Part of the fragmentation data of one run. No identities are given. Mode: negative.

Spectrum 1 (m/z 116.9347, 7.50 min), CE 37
MZ:52.5294, i:7.9
MZ:63.2270, i:8.9
MZ:65.9055, i:7.9
MZ:73.0296, i:79.3
MZ:77.5762, i:9.0
MZ:116.9349, i:100.0

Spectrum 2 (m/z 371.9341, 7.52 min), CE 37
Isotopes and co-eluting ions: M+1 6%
MZ:52.8822, i:2.3
MZ:71.1236, i:13.4
MZ:97.3837, i:3.1
MZ:114.4392, i:2.1
MZ:126.9055, i:100.0
MZ:180.4395, i:2.3
MZ:182.2707, i:2.3
MZ:187.9647, i:2.5
MZ:199.6199, i:2.0
MZ:214.4671, i:2.3
MZ:287.6722, i:2.6

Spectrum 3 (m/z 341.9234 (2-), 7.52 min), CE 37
MZ:69.4241, i:4.5
MZ:71.9545, i:5.1
MZ:71.9581, i:18.5
MZ:76.5481, i:4.9
MZ:99.0843, i:4.6
MZ:108.3567, i:4.3
MZ:126.9054, i:100.0
MZ:140.8204, i:5.7
MZ:145.4518, i:4.6
MZ:152.2797, i:4.3
MZ:332.5081, i:5.6
MZ:368.4416, i:5.2

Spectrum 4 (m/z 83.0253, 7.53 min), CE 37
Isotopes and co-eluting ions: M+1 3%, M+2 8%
MZ:65.6307, i:10.5
MZ:67.0508, i:9.7
MZ:83.0254, i:100.0

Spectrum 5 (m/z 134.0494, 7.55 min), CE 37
MZ:53.2382, i:6.4
MZ:68.7441, i:5.6
MZ:70.3871, i:5.3
MZ:72.2765, i:13.4
MZ:75.9426, i:5.3
MZ:107.0367, i:39.4
MZ:107.6190, i:6.2
MZ:134.0479, i:100.0

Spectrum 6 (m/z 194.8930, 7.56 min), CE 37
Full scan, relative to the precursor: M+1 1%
MZ:126.9054, i:100.0
MZ:194.8927, i:3.4

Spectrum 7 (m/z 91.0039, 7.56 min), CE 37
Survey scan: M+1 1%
MZ:61.8647, i:100.0
MZ:78.5478, i:96.2
MZ:81.5402, i:79.6

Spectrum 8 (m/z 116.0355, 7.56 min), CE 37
MZ:76.4942, i:82.3
MZ:81.5445, i:100.0
MZ:93.7904, i:84.7

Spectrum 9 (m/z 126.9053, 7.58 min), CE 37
MZ:126.9054, i:100.0

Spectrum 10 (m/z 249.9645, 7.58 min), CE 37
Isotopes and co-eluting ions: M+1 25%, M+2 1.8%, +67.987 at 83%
MZ:83.5424, i:17.9
MZ:112.8128, i:16.3
MZ:112.9862, i:100.0
MZ:114.9903, i:95.8

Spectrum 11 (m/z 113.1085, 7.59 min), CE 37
MZ:68.9959, i:27.8
MZ:72.9304, i:19.8
MZ:84.9909, i:100.0
MZ:101.1050, i:17.7

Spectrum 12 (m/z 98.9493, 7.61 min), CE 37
MZ:82.9545, i:5.5
MZ:98.9494, i:100.0

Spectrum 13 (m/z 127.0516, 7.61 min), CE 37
MZ:126.9054, i:100.0
MZ:127.0517, i:0.9

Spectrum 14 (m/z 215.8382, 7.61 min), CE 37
MZ:126.9054, i:42.2
MZ:136.1296, i:1.5
MZ:192.7767, i:1.4
MZ:215.8384, i:100.0

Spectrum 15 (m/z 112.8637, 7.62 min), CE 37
MZ:50.2299, i:21.7
MZ:52.1549, i:24.5
MZ:68.9961, i:46.9
MZ:72.5823, i:46.2
MZ:73.1335, i:26.7
MZ:84.2704, i:26.3
MZ:84.9910, i:100.0
MZ:103.5695, i:27.8

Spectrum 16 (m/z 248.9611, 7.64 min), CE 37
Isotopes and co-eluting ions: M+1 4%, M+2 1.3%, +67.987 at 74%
MZ:112.9860, i:100.0

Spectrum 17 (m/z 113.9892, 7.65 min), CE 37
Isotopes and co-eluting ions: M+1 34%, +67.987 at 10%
MZ:52.2475, i:14.9
MZ:53.9757, i:15.8
MZ:70.4991, i:100.0
MZ:70.5035, i:91.7
MZ:97.3821, i:29.3

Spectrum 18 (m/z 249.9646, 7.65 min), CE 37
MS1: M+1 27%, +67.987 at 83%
MZ:70.0635, i:8.9
MZ:112.9860, i:92.8
MZ:113.9893, i:100.0
MZ:126.8311, i:8.2
MZ:190.0712, i:8.0

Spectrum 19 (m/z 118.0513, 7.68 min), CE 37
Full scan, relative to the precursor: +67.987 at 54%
MZ:50.2432, i:10.1
MZ:55.2034, i:9.0
MZ:70.4409, i:100.0
MZ:71.6994, i:7.6
MZ:89.8487, i:8.3
MZ:95.8765, i:7.9

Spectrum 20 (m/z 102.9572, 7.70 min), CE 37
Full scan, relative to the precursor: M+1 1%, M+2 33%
MZ:59.0138, i:100.0
MZ:72.8953, i:6.1
MZ:72.8988, i:5.6
MZ:74.9621, i:8.0

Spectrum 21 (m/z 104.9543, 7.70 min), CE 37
MZ:59.3808, i:20.2
MZ:71.2406, i:100.0
MZ:93.5711, i:16.1
MZ:97.3834, i:20.6
MZ:100.9451, i:17.1

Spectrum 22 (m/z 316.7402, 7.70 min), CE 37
MZ:112.9861, i:100.0
MZ:180.9738, i:5.6
MZ:248.9617, i:1.1
MZ:316.7413, i:4.2

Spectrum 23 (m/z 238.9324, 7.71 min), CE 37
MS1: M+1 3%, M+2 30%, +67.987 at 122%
MZ:54.5466, i:1.9
MZ:72.6479, i:2.2
MZ:90.7086, i:2.0
MZ:102.9572, i:100.0
MZ:103.3960, i:2.0
MZ:112.9863, i:8.1
MZ:121.4642, i:1.7
MZ:129.7122, i:1.6
MZ:145.5207, i:2.0

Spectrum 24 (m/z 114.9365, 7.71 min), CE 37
MZ:65.5104, i:2.0
MZ:76.1029, i:1.8
MZ:79.8113, i:2.2
MZ:114.9367, i:100.0

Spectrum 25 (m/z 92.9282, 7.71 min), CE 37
MZ:55.7347, i:100.0
MZ:88.6356, i:82.6

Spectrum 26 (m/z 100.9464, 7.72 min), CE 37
MZ:51.0799, i:0.8
MZ:57.0346, i:0.9
MZ:75.0708, i:0.8
MZ:84.9515, i:4.0
MZ:100.9464, i:100.0

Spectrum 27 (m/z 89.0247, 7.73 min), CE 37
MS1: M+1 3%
MZ:72.3620, i:27.4
MZ:89.0246, i:100.0

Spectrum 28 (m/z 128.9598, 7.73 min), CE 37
MZ:56.6977, i:100.0
MZ:62.7672, i:88.1
MZ:80.2873, i:89.2
MZ:99.7534, i:95.1

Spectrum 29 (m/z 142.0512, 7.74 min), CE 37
MZ:58.4476, i:43.3
MZ:71.5625, i:100.0
MZ:71.5663, i:93.1
MZ:77.0154, i:42.4
MZ:90.9047, i:38.3
MZ:93.7707, i:43.6
MZ:94.4894, i:41.3

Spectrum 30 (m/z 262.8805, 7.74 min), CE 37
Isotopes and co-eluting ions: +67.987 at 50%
MZ:61.3304, i:6.3
MZ:73.6027, i:7.0
MZ:74.3908, i:6.5
MZ:76.7412, i:6.7
MZ:101.8166, i:7.0
MZ:126.9056, i:100.0
MZ:155.4251, i:7.0
MZ:164.2497, i:7.1
MZ:164.2648, i:6.5
MZ:172.2295, i:6.6
MZ:194.8937, i:35.2

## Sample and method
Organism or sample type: Mus musculus
Mass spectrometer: Thermo Q Exactive Plus Orbitrap
Treatment: 5 mM glutamine resupply after glutamine-free medium
Material: primary hepatocytes
Time: 60 min after glutamine
Genotype: wild type
This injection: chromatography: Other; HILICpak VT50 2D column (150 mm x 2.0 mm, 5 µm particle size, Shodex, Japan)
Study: GLS2KO vs WT mouse hepatocytes
Accession: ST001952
